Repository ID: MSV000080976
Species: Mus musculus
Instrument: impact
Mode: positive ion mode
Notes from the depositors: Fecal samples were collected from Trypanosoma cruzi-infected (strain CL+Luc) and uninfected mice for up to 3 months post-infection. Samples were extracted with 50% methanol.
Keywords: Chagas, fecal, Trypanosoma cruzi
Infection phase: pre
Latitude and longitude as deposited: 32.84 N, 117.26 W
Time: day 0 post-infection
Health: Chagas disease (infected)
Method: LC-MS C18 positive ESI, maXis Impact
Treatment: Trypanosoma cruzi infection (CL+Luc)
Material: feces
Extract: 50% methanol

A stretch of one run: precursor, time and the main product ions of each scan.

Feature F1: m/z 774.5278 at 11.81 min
strong (>30%): 774.5316
medium (5-30%): 226.9553 725.5024 725.8334 726.1646 726.4957
weak (<5%): 99.0843 117.0950 157.1082 175.1387 395.2537 419.2645 424.2780 438.2855 453.2966 477.3018 482.3142 496.3346 511.3404 525.3549 540.3550 569.8800 598.3908 621.4178 679.4622 709.4667 737.5047 767.5178

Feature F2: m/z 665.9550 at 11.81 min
strong (>30%): 158.9668 226.9545 409.2697 467.3116 525.3502
medium (5-30%): 99.0855 117.0947 133.0908 157.1259 197.1192 371.2447 380.2510 389.2492 409.7727 438.2905 447.2827 463.2929 482.3204 496.3317 554.3705 554.8757 556.3470 562.3682 583.3926 583.8898 612.4183 645.4365 645.6862

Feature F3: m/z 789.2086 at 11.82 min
strong (>30%): 789.2066
weak (<5%): 99.0876 115.0799 117.0944 175.1367 347.2057 388.2483 409.2688 417.2684 438.2909 446.2910 446.7932 460.3040 475.3125 489.3225 496.3256 504.3291 505.3383 525.3514 533.3480 563.3806 621.4131 725.8402 740.5027 753.4929 786.0202 786.5162 787.0202

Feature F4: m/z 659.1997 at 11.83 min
strong (>30%): 655.9393 656.1896 656.4417 656.6928 659.1985
medium (5-30%): 656.9413 657.1888
weak (<5%): 645.1906 657.4467

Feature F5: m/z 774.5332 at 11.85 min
strong (>30%): 774.5325
medium (5-30%): 482.3190 511.3351 725.4964 725.8336 726.1668
weak (<5%): 175.1367 186.1260 226.9530 380.2436 395.2546 409.2684 424.2726 424.7788 438.2906 438.7922 447.2925 453.2966 453.7969 467.3131 496.3366 525.3508 540.3593 569.3745 679.4580 709.4706 726.5043 737.5051

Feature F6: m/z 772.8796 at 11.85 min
strong (>30%): 117.0952 226.9542 419.2648 424.2764 447.2914 496.3252 511.3385 725.4997 725.8315 726.1703
medium (5-30%): 99.0858 115.0804 157.1254 175.1369 233.1765 395.2541 409.2658 438.2916 453.2977 477.3024 482.3112 505.3324 540.3613 554.3691 563.3793 598.3956 621.4206 726.4941

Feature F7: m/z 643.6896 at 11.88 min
strong (>30%): 640.4104 640.9141 641.4097
medium (5-30%): 158.9681 216.9330 313.1983 389.2556 396.2432 409.2634 425.2670 431.2860 432.7734 433.2762 438.2864 446.2843 467.3139 489.3109 496.3367 518.3340 525.3444 540.3572 548.3566 554.8784 583.3964 595.3639 612.4163 641.6746 641.9213

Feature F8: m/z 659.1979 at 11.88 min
strong (>30%): 655.9379 656.1903 656.4408 656.6898 659.2007
medium (5-30%): 226.9516 644.9390 645.1837 645.4368 656.9420 657.1926
weak (<5%): 656.5215

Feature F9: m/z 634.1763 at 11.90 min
strong (>30%): 226.9549 634.1760
medium (5-30%): 90.9811 158.9678 409.2706 496.3282 631.4011 632.4072
weak (<5%): 99.0864 226.9226 233.1773 294.9384 380.2501 388.2496 431.2849 438.2919 447.2929 490.3089 496.8326 504.3275 519.3275 525.3574 525.8538 548.3559 554.3682 561.3762 562.3660 606.8988

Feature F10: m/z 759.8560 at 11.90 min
strong (>30%): 759.8547
medium (5-30%): 117.0961 226.9544 431.2781 518.3433 756.4969
weak (<5%): 99.0848 233.1783 344.2197 373.2384 402.2635 409.2708 431.7832 433.2746 438.2902 447.2966 460.3048 467.3127 467.8148 489.3232 491.3221 496.3327 525.3490 547.3710 665.4469 723.4837 740.5048 756.9985

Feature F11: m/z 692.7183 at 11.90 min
strong (>30%): 692.7134
medium (5-30%): 89.0654 99.0843 115.0788 117.0956 157.1248 226.9541 380.2512 388.2415 409.2555 410.2587 417.2798 421.2393 432.2715 468.3034 489.3297 497.3140 518.8442 525.3453 526.3439 583.3896 620.4133 621.4094 623.4015 640.4318 642.4308 681.4422 689.4395

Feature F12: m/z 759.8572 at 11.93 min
strong (>30%): 759.8593
medium (5-30%): 117.0967 467.3133
weak (<5%): 175.1376 226.9549 380.2486 389.2534 409.2708 431.2835 433.2804 447.2949 460.3070 460.8007 489.3285 489.8277 496.3318 496.8381 518.3461 518.8506 525.3562 547.3650 563.3799 576.3869 679.4562 737.4996 756.4922 756.9954 757.4999

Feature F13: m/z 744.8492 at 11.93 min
strong (>30%): 744.8488
medium (5-30%): 117.0954 380.2491 389.2547 409.2662 438.2916 438.7978 447.2964 467.3140 467.8171 496.3329 505.3360 525.3575 554.3749 554.8737 621.4188 679.4593 725.4990 725.8349 726.1714 737.5055 743.0167 743.2596
weak (<5%): 175.1370 351.2299 409.7717 496.8380 741.1823

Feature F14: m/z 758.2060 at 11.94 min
strong (>30%): 117.0945 175.1367 226.9581 351.2302 380.2527 402.2652 402.7650 409.2709 431.2779 433.2792 438.2917 447.2941 460.3043 467.3133 489.3248 491.3237 496.3329 505.3362 547.3677 554.3734 576.3904 621.4130 679.4618 723.4777 737.4951 754.5121 754.7635 756.5021

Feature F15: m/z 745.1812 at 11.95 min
strong (>30%): 745.1821
medium (5-30%): 380.2488 389.2519 409.2712 438.2891 447.2940 467.3099 496.3335 496.8310 505.3336 525.3522 679.4628 725.4965 725.8361 726.1668 737.5027 743.2604
weak (<5%): 99.0851 117.0972 175.1344 380.7508 409.7690 438.7932 467.8114 583.3961 621.4178 726.5064 743.0001

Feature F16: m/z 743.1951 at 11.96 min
strong (>30%): 117.0961 175.1370 186.1294 371.2437 380.2499 389.2534 409.2697 438.2911 438.7953 447.2968 467.3100 496.3325 496.8330 505.3378 525.3520 525.8564 554.3723 563.3742 583.4027 621.4241 679.4595 725.4964 725.8325 737.5028 740.1761 740.2495 740.5052 740.8479

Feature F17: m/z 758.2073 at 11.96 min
strong (>30%): 117.0958 175.1370 179.1225 233.1779 375.2385 402.2619 409.2710 431.2833 431.7843 433.2803 438.2881 447.2939 460.3000 467.3105 489.3255 491.3174 496.3325 496.8317 505.3350 525.3513 547.3707 549.3616 554.3806 576.3848 607.4071 665.4424 679.4636 737.5005

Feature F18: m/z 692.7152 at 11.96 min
strong (>30%): 692.7144
medium (5-30%): 87.0502 117.0953 133.0893 158.9710 177.1220 226.9545 389.2473 409.2696 410.2655 431.2816 438.2929 447.2999 467.3138 467.8159 468.3022 489.3203 497.3216 504.3380 505.3308 525.3508 554.3804 555.3633 583.4016 612.4100 641.4350 671.4476 689.4540

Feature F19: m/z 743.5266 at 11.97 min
strong (>30%): 117.0953 175.1360 313.2009 380.2489 389.2521 409.2673 438.2903 438.7925 447.2938 467.3065 467.8126 496.3291 496.8307 505.3347 525.3477 554.3699 554.8705 563.3757 621.4175 679.4581 725.4937 725.8271 737.4990 738.4994 740.1730 740.2411 740.5024 740.8363

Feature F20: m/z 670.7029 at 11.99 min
strong (>30%): 670.7001
medium (5-30%): 117.0954 157.1302 226.9547 388.2460 408.2600 417.2648 526.3497 533.3571 562.3705 563.3763 591.8967 667.1981 667.4398
weak (<5%): 133.0926 177.1172 417.7700 421.2499 445.2689 453.3000 467.3100 468.2963 489.3180 577.3729 599.3857 613.4060 642.4174 668.4442

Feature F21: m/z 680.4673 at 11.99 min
strong (>30%): 677.4044 678.4201
medium (5-30%): 87.0478 99.0856 115.0795 117.0963 175.1365 216.9232 388.2452 417.2718 429.2816 438.2909 460.2993 496.3350 504.3312 511.3389 519.3408 525.3471 541.8408 554.3812 562.3641 591.3890 606.3977 613.4047 649.4296 659.9426 678.9464 680.4591

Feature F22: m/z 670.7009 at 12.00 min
strong (>30%): 670.6993
medium (5-30%): 87.0490 226.9578 381.2429 388.2434 424.2718 460.3087 468.3042 482.3183 489.3186 497.3204 511.3370 533.3449 533.8491 540.3669 562.3726 667.4449
weak (<5%): 186.1276 330.2012 389.2480 403.2423 453.2967 467.3083 475.8102 511.8367 555.3655 667.2001 667.7803

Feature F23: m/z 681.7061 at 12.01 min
strong (>30%): 681.7052
medium (5-30%): 117.0945 226.9536 388.2445 467.3080 475.3082 490.3132 678.4080 678.4481 679.4490
weak (<5%): 133.0889 389.2531 409.2673 417.2649 446.2823 447.2951 453.2982 475.8114 489.3212 547.3587 554.3677 562.3785 570.3785 584.3885 605.3967 606.4031 612.9249 620.4143

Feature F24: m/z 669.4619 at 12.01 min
strong (>30%): 158.9692 226.9546 497.3198 504.3263 667.1983 667.4467
medium (5-30%): 87.0484 90.9818 117.0966 388.2407 417.2617 438.2889 453.7939 460.2953 461.2912 511.3453 511.8372 526.3406 533.3537 547.3679 569.3840 634.1699 634.4251 642.9307 651.4222 666.7757 666.9537 667.0958

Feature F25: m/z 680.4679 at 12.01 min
strong (>30%): 677.4075 678.4117
medium (5-30%): 99.0845 115.0834 117.0940 175.1367 226.9506 388.2465 395.2578 438.2883 447.2897 453.2924 460.3005 467.3076 468.2905 490.3212 505.3263 518.3460 533.3451 540.8573 541.3447 577.3798 584.3851 592.3871 612.4091 613.3969 649.9363 680.4577

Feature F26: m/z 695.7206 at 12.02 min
strong (>30%): 692.4625 692.7153 692.9641 693.2186 693.4667 695.7222
medium (5-30%): 158.9663 216.9247 226.9550 438.2962 447.2913 467.3085 496.3294 525.3486 584.3842 621.4150 681.4561 681.7046 681.9537 682.2111 693.7069
weak (<5%): 117.0955 380.2516 504.3314 554.3708 612.4229 659.6937 679.4558

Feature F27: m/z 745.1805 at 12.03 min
strong (>30%): 745.1805
medium (5-30%): 117.0957 380.2482 389.2509 409.2688 438.2890 447.2930 467.3099 496.3334 525.3524 679.4578 737.5031
weak (<5%): 175.1360 186.1278 233.1783 313.2009 351.2275 380.7493 438.7912 467.8136 496.8317 505.3345 525.8528 554.3742 554.8749 563.3740 621.4177 738.5060

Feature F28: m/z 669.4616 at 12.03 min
strong (>30%): 158.9668 226.9540 667.1001 667.4544
medium (5-30%): 133.0896 177.1211 191.1326 233.1785 395.2523 405.2516 409.2744 417.2635 453.2896 460.3067 482.3116 511.3442 512.3318 526.3413 533.3533 562.3697 570.3612 584.3751 620.4143 651.4259 666.7618 666.9521 667.2010 667.7838

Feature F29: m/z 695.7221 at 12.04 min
strong (>30%): 692.4633 692.7123 692.9645 693.2104 695.7236
medium (5-30%): 117.0964 175.1381 216.9240 218.9243 226.9557 409.2712 438.2922 467.3133 525.3519 554.3732 555.3706 679.4609 681.4564 681.7101 681.9590 682.2082 692.8238 693.4655 693.7153 693.9682
weak (<5%): 389.2430 505.3399 612.4061

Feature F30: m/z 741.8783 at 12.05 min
strong (>30%): 117.0959 175.1369 186.1275 351.2260 380.2490 389.2509 409.2673 409.7695 438.2888 438.7904 447.2942 467.3115 467.8130 496.3300 496.8323 505.3341 525.3508 525.8555 554.3719 563.3735 583.3963 621.4167 679.4578 737.5003 739.9926 740.2449
medium (5-30%): 233.1774 313.2028

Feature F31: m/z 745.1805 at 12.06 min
strong (>30%): 745.1812
medium (5-30%): 117.0956 380.2480 389.2541 409.2677 438.2904 447.2949 467.3099 496.3301 496.8328 505.3355 525.3541 554.3755 679.4600 737.5002
weak (<5%): 157.1079 175.1368 186.1284 351.2269 371.2430 409.7696 438.7923 467.8133 525.8549 563.3770 583.3951 621.4167 738.5055

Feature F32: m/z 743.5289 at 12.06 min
strong (>30%): 117.0956 157.1251 175.1358 380.2473 389.2527 409.2701 409.7718 438.2903 438.7924 447.2933 467.3112 467.8128 496.3299 505.3373 525.3526 525.8538 554.3737 563.3766 583.3929 621.4198 679.4578 737.5016 738.5035 740.4988
medium (5-30%): 186.1271 233.1771 496.8337 740.7446

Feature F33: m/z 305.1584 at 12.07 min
strong (>30%): 305.1602
medium (5-30%): 91.0589 212.2389 303.1429

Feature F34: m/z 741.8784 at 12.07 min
strong (>30%): 117.0960 175.1374 186.1272 313.2015 351.2273 380.2483 389.2538 409.2678 409.7711 438.2892 438.7910 447.2942 467.3115 467.8140 496.3334 496.8333 505.3330 525.3517 525.8535 554.3735 563.3757 583.3937 612.4190 621.4189 679.4579 737.5034 738.5056
medium (5-30%): 740.2420

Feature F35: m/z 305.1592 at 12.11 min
strong (>30%): 305.1592
medium (5-30%): 91.0599 303.1423
weak (<5%): 92.0615

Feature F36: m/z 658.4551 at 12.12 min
strong (>30%): 117.0975 216.9281 226.9537 380.2438 381.2442 405.2418 417.2595 424.2770 424.7774 431.2775 438.2849 446.2893 446.7888 453.2917 460.3085 482.3188 496.8354 497.3167 504.3243 511.3340 555.3762 562.3669 569.3813 570.3789 584.3979 655.9369 656.1917 656.4535

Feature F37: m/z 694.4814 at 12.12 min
strong (>30%): 692.4625 692.7129 692.9651
medium (5-30%): 87.0492 117.0948 175.1371 216.9265 226.9547 233.1797 380.2493 409.2679 429.2821 438.7900 439.2877 447.2888 467.3071 496.3308 525.3503 554.3697 554.8759 555.3690 584.3892 670.4503 670.9581 681.4559 681.7110 681.9600 691.4625

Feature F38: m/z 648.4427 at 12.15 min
strong (>30%): 648.4421
medium (5-30%): 117.0961 157.1060 175.1378 216.9250 226.9543 402.2639 409.2682 431.2830 438.2946 447.2953 463.2943 467.3093 482.3190 489.8298 496.3330 504.3268 519.3491 525.3500 547.3613 576.3871 627.4396 634.4252 644.9239 645.1901 645.4341 646.4235 646.9250

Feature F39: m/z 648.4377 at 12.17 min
strong (>30%): 648.4388
medium (5-30%): 373.2352 380.2549 389.2584 431.7787 432.2725 438.2882 446.2874 447.2935 460.2987 489.3221 491.3163 518.3384 540.3526 547.8648 554.3754 569.3856 576.3950 634.9305 644.9415 645.1792 645.4387 646.4305

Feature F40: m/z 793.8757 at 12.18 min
strong (>30%): 793.8825
medium (5-30%): 424.2779 482.3159 744.8447 745.1815 745.5116 745.8459
weak (<5%): 117.0949 157.1291 175.1367 361.2200 380.2463 409.2727 409.7741 438.2903 438.7939 453.2919 467.3115 482.8206 496.3247 505.3331 525.3566 540.3591 569.3811 569.8752 583.3920 621.4238 709.4716

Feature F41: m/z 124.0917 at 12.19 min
strong (>30%): 124.0917
medium (5-30%): 79.0587 83.0658 106.0698 107.0671 121.0940 122.1010
weak (<5%): 62.9398
